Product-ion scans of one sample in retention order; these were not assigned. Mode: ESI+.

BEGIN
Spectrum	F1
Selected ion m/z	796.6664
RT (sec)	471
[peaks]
> pico 184.0733 intens. 83
> pico 262.2528 intens. 21
> pico 591.5724 intens. 6
> pico 598.5825 intens. 14
> pico 613.5488 intens. 4
> pico 616.6019 intens. 30
> pico 655.5668 intens. 7
> pico 737.5461 intens. 47
> pico 778.6510 intens. 100
END

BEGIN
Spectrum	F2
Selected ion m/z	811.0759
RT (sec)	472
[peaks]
> pico 184.0735 intens. 38
> pico 626.5910 intens. 5
> pico 627.5848 intens. 63
> pico 628.5906 intens. 4
> pico 750.5777 intens. 12
> pico 751.5771 intens. 100
> pico 752.5751 intens. 14
> pico 787.6650 intens. 5
> pico 792.6771 intens. 6
END

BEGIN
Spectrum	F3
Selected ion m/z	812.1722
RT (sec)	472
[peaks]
> pico 184.0731 intens. 100
> pico 626.5767 intens. 13
> pico 750.5704 intens. 27
> pico 751.5773 intens. 15
> pico 776.5912 intens. 19
> pico 777.5898 intens. 18
> pico 787.6669 intens. 74
> pico 788.6671 intens. 66
> pico 809.6461 intens. 100
> pico 810.6508 intens. 91
END

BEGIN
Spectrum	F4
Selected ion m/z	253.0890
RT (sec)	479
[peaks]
> pico 59.0637 intens. 42
> pico 116.9685 intens. 67
> pico 134.9785 intens. 5
> pico 195.0371 intens. 100
> pico 253.0914 intens. 10
END

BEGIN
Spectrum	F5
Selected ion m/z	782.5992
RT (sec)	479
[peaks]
> pico 184.0732 intens. 100
> pico 337.2734 intens. 14
> pico 339.2888 intens. 5
> pico 361.2746 intens. 6
> pico 362.2752 intens. 9
> pico 363.2856 intens. 8
> pico 446.3408 intens. 17
> pico 599.5020 intens. 9
> pico 641.5832 intens. 81
> pico 723.4949 intens. 9
END

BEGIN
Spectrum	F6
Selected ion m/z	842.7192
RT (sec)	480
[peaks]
> pico 59.0627 intens. 4
> pico 184.0733 intens. 57
> pico 604.6022 intens. 9
> pico 680.6577 intens. 5
> pico 766.6584 intens. 4
> pico 784.5766 intens. 100
> pico 813.6869 intens. 4
> pico 824.6965 intens. 5
> pico 835.6646 intens. 11
> pico 840.0089 intens. 5
END

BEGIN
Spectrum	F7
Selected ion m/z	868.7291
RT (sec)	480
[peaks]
> pico 184.0737 intens. 14
> pico 630.6055 intens. 5
> pico 810.5980 intens. 100
> pico 868.7191 intens. 73
END

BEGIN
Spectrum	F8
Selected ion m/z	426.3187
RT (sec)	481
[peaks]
> pico 162.9482 intens. 16
> pico 180.9542 intens. 3
> pico 222.0199 intens. 9
> pico 240.0276 intens. 3
> pico 262.2503 intens. 8
> pico 264.2644 intens. 11
> pico 354.8761 intens. 11
> pico 417.3163 intens. 27
> pico 417.8140 intens. 5
> pico 426.3202 intens. 100
END

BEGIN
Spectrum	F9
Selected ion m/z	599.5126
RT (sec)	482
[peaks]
> pico 59.0634 intens. 30
> pico 564.4904 intens. 4
> pico 564.5104 intens. 4
> pico 599.5104 intens. 100
END

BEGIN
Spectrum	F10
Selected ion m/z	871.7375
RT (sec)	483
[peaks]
> pico 184.0736 intens. 17
> pico 813.6829 intens. 100
> pico 871.7342 intens. 14
END

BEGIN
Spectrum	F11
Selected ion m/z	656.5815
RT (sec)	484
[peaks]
> pico 59.0620 intens. 100
> pico 60.0669 intens. 26
> pico 62.0630 intens. 22
> pico 309.0458 intens. 55
> pico 383.2981 intens. 47
> pico 591.3759 intens. 67
> pico 620.5929 intens. 65
> pico 621.5295 intens. 23
> pico 638.6107 intens. 82
> pico 639.4930 intens. 33
END

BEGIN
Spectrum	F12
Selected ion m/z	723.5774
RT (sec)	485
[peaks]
> pico 59.0608 intens. 2
> pico 339.3009 intens. 5
> pico 426.3209 intens. 14
> pico 556.3480 intens. 3
> pico 579.5192 intens. 2
> pico 608.5743 intens. 3
> pico 612.6158 intens. 2
> pico 617.4775 intens. 2
> pico 617.5043 intens. 8
> pico 723.5763 intens. 100
END

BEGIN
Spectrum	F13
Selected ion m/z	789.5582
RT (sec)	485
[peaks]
> pico 116.9675 intens. 4
> pico 184.0741 intens. 73
> pico 185.0783 intens. 9
> pico 195.0369 intens. 100
> pico 789.5516 intens. 18
END

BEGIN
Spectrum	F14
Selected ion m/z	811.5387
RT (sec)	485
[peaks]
> pico 184.0734 intens. 33
> pico 217.0178 intens. 39
> pico 262.2503 intens. 6
> pico 263.2584 intens. 5
> pico 613.6082 intens. 6
> pico 617.5086 intens. 100
> pico 631.6249 intens. 26
> pico 752.5906 intens. 9
> pico 793.6726 intens. 72
> pico 811.5284 intens. 27
END

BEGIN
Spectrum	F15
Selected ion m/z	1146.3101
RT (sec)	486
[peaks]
> pico 355.0695 intens. 12
> pico 371.1041 intens. 15
> pico 429.0851 intens. 9
> pico 445.1172 intens. 10
> pico 550.6268 intens. 18
> pico 551.6332 intens. 21
> pico 823.6637 intens. 3
> pico 1111.2822 intens. 7
> pico 1111.3131 intens. 4
> pico 1146.3220 intens. 100
END

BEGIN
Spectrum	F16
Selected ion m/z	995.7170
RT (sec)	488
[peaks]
> pico 184.0733 intens. 12
> pico 801.6796 intens. 100
> pico 995.7083 intens. 23
END

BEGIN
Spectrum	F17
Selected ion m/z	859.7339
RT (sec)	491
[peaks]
> pico 184.0732 intens. 17
> pico 801.6802 intens. 100
> pico 859.7322 intens. 16
END

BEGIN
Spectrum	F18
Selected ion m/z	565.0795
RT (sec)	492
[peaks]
> pico 195.0362 intens. 23
> pico 310.9973 intens. 5
> pico 329.0069 intens. 11
> pico 371.0539 intens. 100
> pico 565.0832 intens. 9
END

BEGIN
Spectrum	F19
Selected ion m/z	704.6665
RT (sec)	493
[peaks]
> pico 59.0631 intens. 10
> pico 184.0740 intens. 3
> pico 185.0771 intens. 1
> pico 262.2554 intens. 1
> pico 628.6029 intens. 4
> pico 646.6104 intens. 1
> pico 704.6648 intens. 100
END

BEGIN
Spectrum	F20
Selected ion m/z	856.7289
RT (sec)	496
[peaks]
> pico 184.0729 intens. 14
> pico 662.6109 intens. 12
> pico 761.5063 intens. 26
> pico 773.5417 intens. 12
> pico 780.6750 intens. 23
> pico 791.5439 intens. 24
> pico 796.5476 intens. 26
> pico 837.6782 intens. 12
> pico 838.7118 intens. 25
> pico 856.7352 intens. 100
END

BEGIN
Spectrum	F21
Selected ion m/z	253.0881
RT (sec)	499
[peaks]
> pico 59.0630 intens. 44
> pico 116.9685 intens. 67
> pico 134.9788 intens. 6
> pico 195.0364 intens. 100
> pico 253.0894 intens. 11
END

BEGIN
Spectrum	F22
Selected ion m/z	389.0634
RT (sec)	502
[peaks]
> pico 116.9681 intens. 27
> pico 195.0360 intens. 100
> pico 371.0541 intens. 21
> pico 389.0665 intens. 7
END

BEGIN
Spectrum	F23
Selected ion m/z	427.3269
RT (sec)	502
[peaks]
> pico 118.9191 intens. 2
> pico 162.9472 intens. 13
> pico 180.9560 intens. 3
> pico 184.0733 intens. 4
> pico 222.0189 intens. 4
> pico 232.9891 intens. 3
> pico 240.0342 intens. 2
> pico 264.2688 intens. 8
> pico 418.3238 intens. 24
> pico 427.3277 intens. 100
END

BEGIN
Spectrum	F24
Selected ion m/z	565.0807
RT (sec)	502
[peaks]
> pico 195.0358 intens. 22
> pico 329.0077 intens. 12
> pico 371.0547 intens. 100
> pico 565.0837 intens. 9
END

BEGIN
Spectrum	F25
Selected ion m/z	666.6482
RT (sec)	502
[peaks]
> pico 59.0630 intens. 10
> pico 311.2913 intens. 4
> pico 369.3511 intens. 17
> pico 590.5975 intens. 3
> pico 630.6184 intens. 3
> pico 631.5341 intens. 2
> pico 631.5623 intens. 3
> pico 648.6251 intens. 18
> pico 649.5623 intens. 3
> pico 666.6425 intens. 100
END

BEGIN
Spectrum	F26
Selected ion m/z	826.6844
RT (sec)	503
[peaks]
> pico 184.0731 intens. 31
> pico 654.6119 intens. 9
> pico 768.5939 intens. 4
> pico 778.6061 intens. 28
> pico 815.6974 intens. 100
> pico 816.6989 intens. 8
END

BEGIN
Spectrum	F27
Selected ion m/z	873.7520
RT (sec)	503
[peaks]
> pico 184.0735 intens. 15
> pico 815.6992 intens. 100
> pico 873.7532 intens. 17
END

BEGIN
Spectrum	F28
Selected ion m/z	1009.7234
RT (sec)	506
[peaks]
> pico 184.0729 intens. 11
> pico 815.6971 intens. 100
> pico 1009.7232 intens. 26
END

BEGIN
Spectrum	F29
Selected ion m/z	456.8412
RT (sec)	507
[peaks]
> pico 162.9449 intens. 13
> pico 264.2751 intens. 10
> pico 314.9887 intens. 13
> pico 396.9911 intens. 31
> pico 399.2815 intens. 6
> pico 418.3249 intens. 35
> pico 427.3307 intens. 100
> pico 427.8318 intens. 10
> pico 436.3326 intens. 5
> pico 456.8468 intens. 8
END

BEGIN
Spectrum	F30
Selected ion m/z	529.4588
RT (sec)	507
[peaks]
> pico 147.0444 intens. 11
> pico 165.0547 intens. 20
> pico 203.1072 intens. 9
> pico 221.1176 intens. 30
> pico 259.1690 intens. 31
> pico 277.1797 intens. 6
> pico 335.1237 intens. 1
> pico 335.2216 intens. 1
> pico 473.3997 intens. 13
> pico 529.4581 intens. 100
END

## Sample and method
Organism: Homo sapiens
Sample: clinical group: healthy control; method: positive mode QTOF; material: fasted plasma
Study: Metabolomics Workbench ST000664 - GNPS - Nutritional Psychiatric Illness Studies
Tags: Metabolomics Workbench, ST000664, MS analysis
